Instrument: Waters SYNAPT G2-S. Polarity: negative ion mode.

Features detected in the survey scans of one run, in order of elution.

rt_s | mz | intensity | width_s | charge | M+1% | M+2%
797 | 526.853 | 1.1e3 | 20 | - | - | -
797 | 773.792 | 1.1e3 | 12 | - | - | -
797 | 542.826 | 8.4e2 | 61 | - | - | -
797 | 322.891 | 8.3e2 | 127 | - | - | -
797 | 846.725 | 7.5e2 | 20 | - | - | -
797 | 806.734 | 7.5e2 | 15 | - | - | -
797 | 764.760 | 7.2e2 | 40 | - | - | -
797 | 334.921 | 6.7e2 | 35 | - | - | -
797 | 469.899 | 6.6e2 | 20 | - | - | -
797 | 402.906 | 6.6e2 | 28 | - | - | -
797 | 265.875 | 6.5e2 | 43 | - | - | -
797 | 816.768 | 5.9e2 | 12 | - | - | -
797 | 516.816 | 5.9e2 | 51 | - | - | -
797 | 680.800 | 5.8e2 | 15 | - | - | -
797 | 128.959 | 5.6e2 | 124 | - | - | -
797 | 710.747 | 5.5e2 | 127 | - | - | -
797 | 401.910 | 5.4e2 | 20 | - | - | -
797 | 263.877 | 4.8e2 | 121 | - | - | -
797 | 502.841 | 4.7e2 | 48 | - | - | -
797 | 807.780 | 4.4e2 | 23 | - | - | -
797 | 670.762 | 4.2e2 | 28 | - | - | -
797 | 794.709 | 4.0e2 | 88 | - | - | -
797 | 605.876 | 4.0e2 | 15 | - | - | -
797 | 266.933 | 3.7e2 | 68 | - | - | -
797 | 145.923 | 3.7e2 | 15 | - | - | -
797 | 510.877 | 3.7e2 | 32 | - | - | -
797 | 684.748 | 3.5e2 | 12 | - | - | -
797 | 408.851 | 3.3e2 | 33 | - | - | -
797 | 844.748 | 3.2e2 | 23 | - | - | -
801 | 458.865 | 9.0e2 | 56 | - | - | -
805 | 114.989 | 1.1e3 | 20 | - | - | -
805 | 325.183 | 1.0e3 | 45 | - | - | -
809 | 132.868 | 1.4e3 | 21 | - | - | -
809 | 136.862 | 9.8e2 | 21 | - | - | -
809 | 175.959 | 7.3e2 | 28 | - | - | -
809 | 287.889 | 5.7e2 | 12 | - | - | -
809 | 149.994 | 5.4e2 | 81 | - | - | -
809 | 148.900 | 5.0e2 | 56 | - | - | -
809 | 353.200 | 4.2e2 | 24 | - | - | -
814 | 164.927 | 1.4e3 | 16 | - | - | -
814 | 168.989 | 1.1e3 | 20 | - | - | -
814 | 200.880 | 1.1e3 | 13 | - | - | -
814 | 421.224 | 9.8e2 | 28 | - | - | -
814 | 268.868 | 5.1e2 | 16 | - | - | -
814 | 166.924 | 3.4e2 | 20 | - | - | -
817 | 280.621 | 1.3e3 | 16 | - | - | -
817 | 224.061 | 9.0e2 | 16 | - | - | -
817 | 261.849 | 7.1e2 | 23 | - | - | -
817 | 240.910 | 6.9e2 | 21 | - | - | -
817 | 173.871 | 6.0e2 | 15 | - | - | -
817 | 475.801 | 3.1e2 | 31 | - | - | -
822 | 407.814 | 6.0e2 | 28 | - | - | -
822 | 166.910 | 5.9e2 | 51 | - | - | -
822 | 339.827 | 5.8e2 | 23 | - | - | -
822 | 196.920 | 3.9e2 | 20 | - | - | -
822 | 250.840 | 3.5e2 | 41 | - | - | -
822 | 196.912 | 3.4e2 | 36 | - | - | -
822 | 187.881 | 3.0e2 | 48 | - | - | -
822 | 440.886 | 2.7e2 | 24 | - | - | -
822 | 409.847 | 1.6e2 | 20 | - | - | -
822 | 414.786 | 1.4e2 | 25 | - | - | -
825 | 307.855 | 1.5e3 | 28 | - | - | -
825 | 263.865 | 1.1e3 | 24 | - | - | -
825 | 167.918 | 9.7e2 | 60 | - | - | -
825 | 135.902 | 8.0e2 | 28 | - | - | -
825 | 206.972 | 7.7e2 | 28 | - | - | -
825 | 323.854 | 6.7e2 | 28 | - | - | -
825 | 482.810 | 6.3e2 | 23 | - | - | -
825 | 217.860 | 6.0e2 | 28 | - | - | -
825 | 185.884 | 5.5e2 | 31 | - | - | -
825 | 618.783 | 5.2e2 | 39 | - | - | -
825 | 233.931 | 4.9e2 | 23 | - | - | -
825 | 225.896 | 4.9e2 | 24 | - | - | -
825 | 191.934 | 4.8e2 | 16 | - | - | -
825 | 537.764 | 4.6e2 | 20 | - | - | -
825 | 439.887 | 4.4e2 | 56 | - | - | -
825 | 395.778 | 4.3e2 | 23 | - | - | -
825 | 264.873 | 4.3e2 | 20 | - | - | -
825 | 342.824 | 3.9e2 | 28 | - | - | -
825 | 443.829 | 3.9e2 | 33 | - | - | -
825 | 137.899 | 3.0e2 | 48 | - | - | -
825 | 369.859 | 1.5e2 | 44 | - | - | -
825 | 231.871 | 1.5e2 | 40 | - | - | -
829 | 149.908 | 1.2e3 | 36 | - | - | -
829 | 143.935 | 1.0e3 | 28 | - | - | -
829 | 492.803 | 9.7e2 | 39 | - | - | -
829 | 488.825 | 9.6e2 | 36 | - | - | -
829 | 218.868 | 7.9e2 | 28 | - | - | -
829 | 294.828 | 7.3e2 | 31 | - | - | -
829 | 161.925 | 7.3e2 | 33 | - | - | -
829 | 278.853 | 7.2e2 | 44 | - | - | -
829 | 291.883 | 6.9e2 | 48 | - | - | -
829 | 237.907 | 5.8e2 | 60 | - | - | -
829 | 418.842 | 5.8e2 | 20 | - | - | -
829 | 469.778 | 5.0e2 | 28 | - | - | -
829 | 427.856 | 5.0e2 | 67 | - | - | -
829 | 229.874 | 4.7e2 | 52 | - | - | -
829 | 550.796 | 4.3e2 | 15 | - | - | -
829 | 392.778 | 4.1e2 | 44 | - | - | -
829 | 443.860 | 4.0e2 | 15 | - | - | -
829 | 372.900 | 3.7e2 | 36 | - | - | -
829 | 247.892 | 3.6e2 | 36 | - | - | -
829 | 624.797 | 2.9e2 | 43 | - | - | -
829 | 147.935 | 2.9e2 | 28 | - | - | -
829 | 388.800 | 2.9e2 | 23 | - | - | -
829 | 162.933 | 2.7e2 | 48 | - | - | -
829 | 559.788 | 2.3e2 | 28 | - | - | -
829 | 644.739 | 1.8e2 | 20 | - | - | -
829 | 437.845 | 1.8e2 | 36 | - | - | -
833 | 240.904 | 1.2e3 | 39 | - | - | -
833 | 371.899 | 8.0e2 | 72 | - | - | -
833 | 350.855 | 6.7e2 | 31 | - | - | -
833 | 605.752 | 6.4e2 | 20 | - | - | -
833 | 463.766 | 5.5e2 | 20 | - | - | -
833 | 556.814 | 4.7e2 | 35 | - | - | -
833 | 354.835 | 4.4e2 | 36 | - | - | -
833 | 422.821 | 3.8e2 | 28 | - | - | -
833 | 193.917 | 3.8e2 | 20 | - | - | -
833 | 527.813 | 3.5e2 | 48 | - | - | -
833 | 531.756 | 2.7e2 | 35 | - | - | -
833 | 692.784 | 2.4e2 | 24 | - | - | -
833 | 508.768 | 2.2e2 | 28 | - | - | -
833 | 205.933 | 2.2e2 | 24 | - | - | -
833 | 375.838 | 1.8e2 | 28 | - | - | -
833 | 659.708 | 1.7e2 | 23 | - | - | -
833 | 495.844 | 1.5e2 | 44 | - | - | -
833 | 593.702 | 1.2e2 | 28 | - | - | -
837 | 163.941 | 7.1e2 | 36 | - | - | -
837 | 245.859 | 4.7e2 | 35 | - | - | -
837 | 495.738 | 4.3e2 | 35 | - | - | -
837 | 595.698 | 4.2e2 | 23 | - | - | -
837 | 285.907 | 3.6e2 | 28 | - | - | -
837 | 496.779 | 3.0e2 | 28 | - | - | -
837 | 375.844 | 2.8e2 | 52 | - | - | -
837 | 624.806 | 2.8e2 | 36 | - | - | -
837 | 379.819 | 2.3e2 | 52 | - | - | -
837 | 514.787 | 2.3e2 | 24 | - | - | -
837 | 642.743 | 1.9e2 | 56 | - | - | -
842 | 339.864 | 8.2e2 | 31 | - | - | -
842 | 359.870 | 5.3e2 | 28 | - | - | -
842 | 241.900 | 4.3e2 | 36 | - | - | -
842 | 307.890 | 4.0e2 | 60 | - | - | -
842 | 398.860 | 2.6e2 | 28 | - | - | -
842 | 287.889 | 2.4e2 | 16 | - | - | -
842 | 346.843 | 2.0e2 | 48 | - | - | -
842 | 560.790 | 1.8e2 | 33 | - | - | -
842 | 543.788 | 1.8e2 | 20 | - | - | -
842 | 222.846 | 1.7e2 | 24 | - | - | -
845 | 443.865 | 5.4e2 | 39 | 1 | 27 | -
845 | 391.843 | 4.1e2 | 43 | - | - | -
845 | 244.886 | 3.0e2 | 20 | - | - | -
845 | 446.906 | 2.8e2 | 56 | - | - | -
845 | 489.829 | 2.6e2 | 48 | - | - | -
845 | 245.878 | 2.1e2 | 47 | - | - | -
845 | 497.779 | 1.7e2 | 44 | - | - | -
850 | 237.928 | 2.3e2 | 44 | - | - | -
850 | 387.828 | 2.3e2 | 28 | - | - | -
853 | 240.911 | 2.9e2 | 20 | - | - | -
853 | 303.912 | 2.2e2 | 47 | - | - | -
853 | 197.895 | 2.2e2 | 23 | - | - | -
853 | 595.801 | 2.0e2 | 36 | - | - | -
853 | 197.910 | 1.5e2 | 43 | - | - | -
853 | 363.831 | 1.5e2 | 32 | - | - | -
857 | 316.948 | 8.9e2 | 44 | - | - | -
857 | 476.836 | 1.8e2 | 49 | - | - | -
857 | 650.757 | 1.7e2 | 33 | - | - | -
861 | 241.882 | 5.4e2 | 63 | - | - | -
861 | 398.865 | 2.4e2 | 39 | - | - | -
869 | 533.832 | 4.5e2 | 59 | - | - | -
869 | 397.002 | 1.7e2 | 28 | - | - | -
873 | 241.891 | 3.2e2 | 60 | - | - | -
873 | 181.992 | 1.6e2 | 16 | - | - | -
